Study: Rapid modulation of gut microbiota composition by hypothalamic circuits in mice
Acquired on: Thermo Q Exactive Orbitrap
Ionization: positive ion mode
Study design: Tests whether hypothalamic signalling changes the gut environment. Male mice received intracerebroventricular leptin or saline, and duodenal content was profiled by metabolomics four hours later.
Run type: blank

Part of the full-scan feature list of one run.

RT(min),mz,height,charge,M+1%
2.28,76.0393,3.1e5,-,-
2.28,61.0399,2.0e5,-,-
2.28,277.1544,9.4e4,-,-
2.28,114.0620,3.5e4,-,-
2.28,121.0589,2.0e4,-,-
2.28,421.0248,2.0e4,-,-
2.28,138.9064,1.7e4,-,-
2.28,112.0390,1.5e4,-,-
2.38,348.3104,1.9e4,-,-
2.38,153.0771,1.4e4,-,-
2.44,99.0634,3.1e4,-,-
2.44,125.9388,2.1e4,-,-
2.44,164.1434,1.9e4,-,-
2.44,146.1369,1.9e4,-,-
2.44,92.1102,1.9e4,-,-
2.44,188.9576,1.5e4,-,-
2.49,424.3047,1.9e4,-,-
2.49,142.0611,1.4e4,-,-
2.55,83.0809,1.6e5,-,-
2.55,71.0605,4.6e4,-,-
2.55,189.0523,2.1e4,-,-
2.55,130.0651,1.9e4,-,-
2.60,76.0394,3.5e5,-,-
2.60,67.0418,2.9e5,-,-
2.60,66.0340,1.7e5,-,-
2.60,82.0526,7.1e4,-,-
2.60,96.0574,5.7e4,-,-
2.60,256.2632,2.8e4,-,-
2.60,144.9881,2.6e4,-,-
2.60,227.9565,2.5e4,-,-
2.60,135.0916,2.3e4,-,-
2.60,196.9097,2.1e4,-,-
2.60,112.0757,2.1e4,-,-
2.60,94.0652,2.1e4,-,-
2.60,372.2891,2.0e4,-,-
2.60,154.0857,1.9e4,-,-
2.60,183.1128,1.9e4,-,-
2.60,172.0968,1.9e4,-,-
2.60,99.0917,1.7e4,-,-
2.60,355.3395,1.7e4,-,-
2.60,229.1991,1.6e4,-,-
2.60,146.0924,1.6e4,-,-
2.60,139.1229,1.6e4,-,-
2.60,211.1076,1.5e4,-,-
2.60,284.1701,1.5e4,-,-
2.60,163.0613,1.4e4,-,-
2.60,197.1283,1.4e4,-,-
2.60,114.0338,1.3e4,-,-
2.66,140.0705,2.7e4,-,-
2.66,144.9762,2.2e4,-,-
2.66,228.1340,1.8e4,-,-
2.66,136.0215,1.7e4,-,-
2.66,183.8965,1.7e4,-,-
2.76,217.1543,1.8e4,-,-
2.76,140.1434,1.5e4,-,-
2.82,83.0579,3.8e5,-,-
2.82,178.0611,1.6e4,-,-
2.82,104.0369,1.5e4,-,-
2.87,83.0580,3.8e5,-,-
2.87,83.0805,1.6e5,-,-
2.87,180.0767,2.1e4,-,-
2.87,92.0592,1.6e4,-,-
2.87,212.1028,1.5e4,-,-
2.87,158.0927,1.3e4,-,-
2.87,75.0571,1.3e4,-,-
2.93,194.0924,2.4e4,-,-
2.93,83.0450,2.3e4,-,-
2.93,115.1229,2.1e4,-,-
2.93,81.0500,2.1e4,-,-
2.93,224.1392,1.9e4,-,-
2.93,136.0869,1.7e4,-,-
2.93,105.0449,1.3e4,-,-
3.04,156.1747,1.9e4,-,-
3.04,184.1080,1.8e4,-,-
3.09,82.0526,7.0e4,-,-
3.14,98.0600,3.2e5,-,-
3.14,83.0809,1.7e5,-,-
3.14,66.0340,1.6e5,-,-
3.14,230.9148,3.1e4,-,-
3.14,114.0710,3.0e4,-,-
3.14,338.0499,2.4e4,-,-
3.14,305.1566,2.2e4,-,-
3.14,198.1487,2.1e4,-,-
3.14,138.1026,1.9e4,-,-
3.14,283.2823,1.8e4,-,-
3.14,147.9773,1.8e4,-,-
3.14,139.0947,1.6e4,-,-
3.20,84.0443,1.2e5,-,-
3.20,81.0424,1.1e5,-,-
3.20,153.0770,2.3e4,-,-
3.20,372.2895,2.1e4,-,-
3.20,277.2006,2.0e4,-,-
3.20,503.5012,1.7e4,-,-
3.20,101.0345,1.6e4,-,-
3.20,205.0971,1.6e4,-,-
3.20,273.1669,1.6e4,-,-
3.20,139.1229,1.6e4,-,-
3.20,95.0240,1.5e4,-,-
3.25,110.0599,4.5e4,-,-
3.25,85.0761,1.8e4,-,-
3.25,83.0443,1.5e4,-,-
3.31,79.9898,3.8e5,-,-
3.31,61.0399,2.1e5,-,-
3.31,127.9622,2.3e4,-,-
3.31,137.0509,2.0e4,-,-
3.31,213.1233,1.9e4,-,-
3.31,140.1434,1.2e4,-,-
3.36,83.0579,4.0e5,-,-
3.36,81.0648,3.9e4,-,-
3.36,168.1130,1.8e4,-,-
3.36,326.3050,1.3e4,-,-
3.41,220.9774,1.4e4,-,-
3.47,115.0751,1.8e4,-,-
3.52,84.0574,4.0e5,-,-
3.52,298.3465,1.6e5,-,-
3.52,96.0574,5.6e4,-,-
3.58,313.9829,3.1e4,-,-
3.58,330.2786,3.1e4,-,-
3.58,140.0705,2.1e4,-,-
3.58,146.1369,1.6e4,-,-
3.58,197.1283,1.6e4,-,-
3.63,60.0447,3.7e5,-,-
3.63,76.0393,3.5e5,-,-
3.63,60.0811,2.8e5,-,-
3.63,318.9383,2.2e4,-,-
3.63,208.1332,1.8e4,-,-
3.63,112.0392,1.8e4,-,-
3.63,146.1539,1.6e4,-,-
3.63,304.1752,1.6e4,-,-
3.69,83.0659,5.4e4,-,-
3.69,110.0598,3.0e4,-,-
3.74,367.2376,2.3e5,-,-
3.79,214.2527,3.8e4,-,-
3.79,336.3104,2.2e4,-,-
3.79,146.0964,2.0e4,-,-
3.79,115.0749,2.0e4,-,-
3.79,154.0860,1.8e4,-,-
3.79,198.1488,1.6e4,-,-
3.79,189.1022,1.4e4,-,-
3.85,66.0340,1.6e5,-,-
3.85,144.9879,2.3e4,-,-
3.85,101.0345,2.1e4,-,-
3.85,192.1018,1.9e4,-,-
3.90,230.2476,2.0e5,-,-
3.90,185.1032,2.5e4,-,-
3.90,196.9096,2.2e4,-,-
3.90,503.5008,2.0e4,-,-
3.90,142.1169,1.8e4,-,-
3.90,187.0865,1.7e4,-,-
3.90,425.2870,1.7e4,-,-
3.90,388.3049,1.7e4,-,-
3.90,270.1907,1.6e4,-,-
3.95,60.0810,3.0e5,-,-
3.95,61.0399,1.7e5,-,-
3.95,83.0807,1.7e5,-,-
3.95,144.1746,6.5e4,-,-
3.95,137.1073,1.7e4,-,-
3.95,338.2531,1.5e4,-,-
4.01,108.0574,8.9e4,-,-
4.01,123.0997,6.2e4,-,-
4.01,98.9188,4.4e4,-,-
4.01,153.0770,2.2e4,-,-
4.01,186.0872,2.0e4,-,-
4.01,224.1392,1.7e4,-,-
4.01,103.0865,1.6e4,-,-
4.01,228.1340,1.5e4,-,-
4.01,83.0763,1.4e4,-,-
4.06,95.0635,5.6e4,-,-
4.06,144.9881,3.0e4,-,-
4.06,521.3355,2.5e4,-,-
4.06,146.0924,2.2e4,-,-
4.06,195.1492,2.1e4,-,-
4.06,384.3466,2.0e4,-,-
4.06,160.0968,2.0e4,-,-
4.06,154.0844,2.0e4,-,-
4.06,180.1130,1.9e4,-,-
4.06,254.1594,1.8e4,-,-
4.06,92.0591,1.7e4,-,-
4.06,713.0654,1.7e4,-,-
4.06,139.1230,1.7e4,-,-
4.06,113.1073,1.4e4,-,-
4.12,61.0844,2.1e4,-,-
4.12,200.1029,2.0e4,-,-
4.12,184.1081,1.7e4,-,-
4.12,177.1021,1.7e4,-,-
4.12,227.1387,1.5e4,-,-
4.17,96.0637,3.9e5,-,-
4.17,218.1385,2.2e4,-,-
4.17,257.1784,1.7e4,-,-
4.23,84.0443,1.1e5,-,-
4.23,83.0717,2.8e4,-,-
4.23,205.0970,2.3e4,-,-
4.23,680.4784,2.2e4,-,-
4.23,167.9223,2.1e4,-,-
4.23,163.0614,1.4e4,-,-
4.33,83.0401,1.8e5,-,-
4.39,136.0481,3.6e5,-,-
4.39,76.0393,3.5e5,-,-
4.39,98.0600,3.5e5,1,7
4.39,66.0340,1.6e5,-,-
4.39,81.0427,1.2e5,-,-
4.39,82.0526,6.9e4,-,-
4.39,262.1797,6.5e4,-,-
4.39,250.1776,2.8e4,-,-
4.39,188.1645,2.7e4,-,-
4.39,132.0978,2.7e4,-,-
4.39,140.1069,2.2e4,-,-
4.39,179.1178,2.1e4,-,-
4.39,372.2890,2.0e4,-,-
4.39,183.1127,1.9e4,-,-
4.39,144.1383,1.9e4,-,-
4.39,137.9483,1.8e4,-,-
4.39,279.0930,1.7e4,-,-
4.39,225.1231,1.7e4,-,-
4.39,138.1025,1.6e4,-,-
4.39,121.0760,1.3e4,-,-
4.44,90.0943,4.2e4,-,-
4.49,130.0499,1.5e5,-,-
4.49,108.0575,1.0e5,-,-
4.49,131.9780,7.0e4,-,-
4.49,175.1076,2.4e4,-,-
4.49,167.0563,2.0e4,-,-
4.49,210.1125,1.6e4,-,-
4.49,183.0916,1.6e4,-,-
4.55,159.0276,7.5e4,-,-
4.60,152.0220,9.6e4,-,-
4.60,137.1011,5.0e4,-,-
4.60,200.1644,2.5e4,-,-
4.60,94.0651,2.0e4,-,-
4.60,392.3149,1.8e4,-,-
4.65,60.0811,2.9e5,-,-
4.65,84.0443,1.0e5,-,-
4.65,108.0808,4.6e4,-,-
4.65,307.2821,2.9e4,-,-
4.65,308.2944,2.7e4,-,-
4.65,158.0811,2.5e4,-,-
4.65,149.0710,2.4e4,-,-
4.65,283.1033,2.2e4,-,-
4.65,103.0502,2.1e4,-,-
4.65,156.1019,1.9e4,-,-
4.65,121.0589,1.7e4,-,-
4.65,138.9064,1.6e4,-,-
4.71,189.0522,2.3e4,-,-
4.71,182.1540,2.0e4,-,-
4.71,137.0503,1.8e4,-,-
4.82,106.0685,2.5e4,-,-
4.87,115.1229,1.9e5,-,-
4.87,190.0507,2.3e4,-,-
4.87,138.0549,2.2e4,-,-
4.87,177.0770,2.1e4,-,-
4.87,211.1440,1.9e4,-,-
4.87,610.5394,1.9e4,-,-
4.87,480.3677,1.6e4,-,-
4.87,133.0760,1.6e4,-,-
4.92,76.0393,3.4e5,-,-
4.92,124.0757,1.5e5,-,-
4.92,162.0661,3.4e4,-,-
4.92,137.0500,2.5e4,-,-
4.92,340.0469,2.2e4,-,-
4.92,257.1786,2.0e4,-,-
4.92,608.3840,1.9e4,-,-
4.92,184.1332,1.8e4,-,-
4.92,326.3048,1.7e4,-,-
4.98,293.1490,6.5e4,-,-
4.98,222.1344,2.6e4,-,-
4.98,140.0705,2.2e4,-,-
4.98,292.2267,2.1e4,-,-
4.98,369.3512,2.0e4,-,-
4.98,211.1076,2.0e4,-,-
5.03,173.0045,3.8e4,-,-
5.03,114.0620,3.8e4,-,-
5.03,224.1855,2.9e4,-,-
5.03,172.1331,2.9e4,-,-
5.03,112.0392,2.5e4,-,-
5.03,338.0498,2.4e4,-,-
5.03,137.9483,2.2e4,-,-
5.03,298.3465,2.1e4,-,-
5.03,227.9564,1.9e4,-,-
5.03,114.0728,1.4e4,-,-
5.09,66.0340,1.7e5,-,-
5.09,310.3101,4.5e4,-,-
5.09,224.8921,2.3e4,-,-
5.09,140.1069,2.0e4,-,-
5.09,137.1073,1.5e4,-,-
5.09,192.1381,1.4e4,-,-
5.14,104.0369,2.1e4,-,-
5.14,85.0765,2.0e4,-,-
5.14,146.1368,1.8e4,-,-
5.19,82.0526,7.6e4,-,-
5.19,96.0574,6.7e4,-,-
5.19,144.1383,6.4e4,-,-
5.19,132.1070,2.5e4,-,-
5.19,79.0430,2.4e4,-,-
5.19,133.0989,1.8e4,-,-
5.25,160.0967,2.7e4,-,-
5.25,81.0500,2.6e4,-,-
5.25,139.0946,2.3e4,-,-
5.25,172.0967,1.7e4,-,-
5.25,99.0916,1.7e4,-,-
5.25,195.1128,1.6e4,-,-
5.30,147.9519,5.2e4,-,-
5.30,114.0704,3.5e4,-,-
5.30,161.1073,2.8e4,-,-
5.30,169.1334,2.6e4,-,-
5.30,210.1124,2.2e4,-,-
5.30,157.1335,2.0e4,-,-
5.30,180.1381,2.0e4,-,-
5.30,273.1671,1.9e4,-,-
5.30,425.2869,1.8e4,-,-
5.35,190.1073,2.8e5,-,-
5.35,83.0808,1.7e5,-,-
5.35,84.0443,1.2e5,-,-
5.35,103.0502,1.8e4,-,-
5.35,146.0964,1.7e4,-,-
5.41,76.0394,3.4e5,-,-
5.41,111.9882,5.2e4,-,-
5.41,421.0249,3.0e4,-,-
5.41,115.0753,3.0e4,-,-
5.41,61.0844,1.8e4,-,-
5.41,142.9386,1.8e4,-,-
5.41,137.1011,1.6e4,-,-
5.46,83.0797,9.0e4,-,-
5.46,521.3351,2.4e4,-,-
5.46,207.1591,2.2e4,-,-
5.46,357.1463,2.1e4,-,-
5.46,224.1393,1.5e4,-,-
5.51,168.1131,2.2e4,-,-
5.51,138.9064,2.1e4,-,-
5.51,101.1073,1.9e4,-,-
5.57,144.9762,2.0e4,-,-
5.57,177.0771,1.7e4,-,-
5.62,132.0768,1.8e5,-,-
5.62,126.0219,2.8e4,-,-
5.62,171.1378,2.5e4,-,-
5.62,127.9622,2.2e4,-,-
5.62,189.1021,1.6e4,-,-
5.62,180.1130,1.6e4,-,-
5.68,82.0527,7.2e4,-,-
5.68,215.1253,2.6e4,-,-
5.68,68.0452,2.2e4,-,-
5.68,194.0923,1.9e4,-,-
5.68,64.0177,1.5e4,-,-
5.73,130.1087,2.0e5,-,-
5.73,150.0663,1.6e4,-,-
5.78,189.0522,2.0e4,-,-
5.78,254.1595,1.7e4,-,-
5.78,158.0812,1.7e4,-,-
5.84,84.0442,1.0e5,-,-
5.84,299.1825,6.1e4,-,-
5.84,154.0608,2.8e4,-,-
5.84,192.0766,2.7e4,-,-
5.84,174.1489,2.6e4,-,-
5.84,305.1566,2.5e4,-,-
5.89,76.0394,3.1e5,-,-
5.89,66.0340,1.7e5,-,-
5.89,130.0611,1.6e5,-,-
5.89,224.8922,3.5e4,-,-
5.89,227.1752,3.3e4,-,-
5.89,164.1070,3.0e4,-,-
5.89,121.0589,2.6e4,-,-
5.89,608.3845,2.5e4,-,-
5.89,355.3397,2.4e4,-,-
5.89,227.1387,2.3e4,-,-
5.89,326.3047,1.7e4,-,-
5.89,177.1022,1.6e4,-,-
5.94,400.3204,3.2e4,-,-
5.94,81.0259,3.1e4,-,-
5.94,154.1226,3.0e4,-,-
5.94,85.0396,2.6e4,-,-
5.94,137.1073,2.3e4,-,-
5.94,156.1746,2.0e4,-,-
5.94,208.1331,2.0e4,-,-
5.94,103.0865,2.0e4,-,-
5.94,187.0866,1.9e4,-,-
6.05,84.0442,8.8e4,-,-
6.05,98.0713,3.9e4,-,-
6.05,283.1034,2.4e4,-,-
6.05,392.3150,2.4e4,-,-
6.05,138.1156,2.3e4,-,-
6.05,159.1128,2.2e4,-,-
6.05,270.1908,2.2e4,-,-
6.05,244.1906,2.2e4,-,-
6.05,194.0482,2.1e4,-,-
6.10,95.0635,5.3e4,-,-
6.10,144.9881,2.6e4,-,-
6.16,424.3048,2.1e4,-,-
6.21,66.0340,1.8e5,-,-
6.21,145.0971,1.3e5,-,-
6.21,118.1226,6.9e4,-,-
6.21,103.0114,6.9e4,-,-
6.21,95.0572,6.0e4,-,-
6.21,282.1003,4.5e4,-,-
6.21,166.0611,4.1e4,-,-
6.21,90.0942,3.7e4,-,-
6.21,226.0743,3.4e4,-,-
6.21,105.1103,2.6e4,-,-
6.21,196.1081,2.3e4,-,-
6.21,183.1128,2.2e4,-,-
6.21,225.1232,2.1e4,-,-
6.21,313.9828,2.0e4,-,-
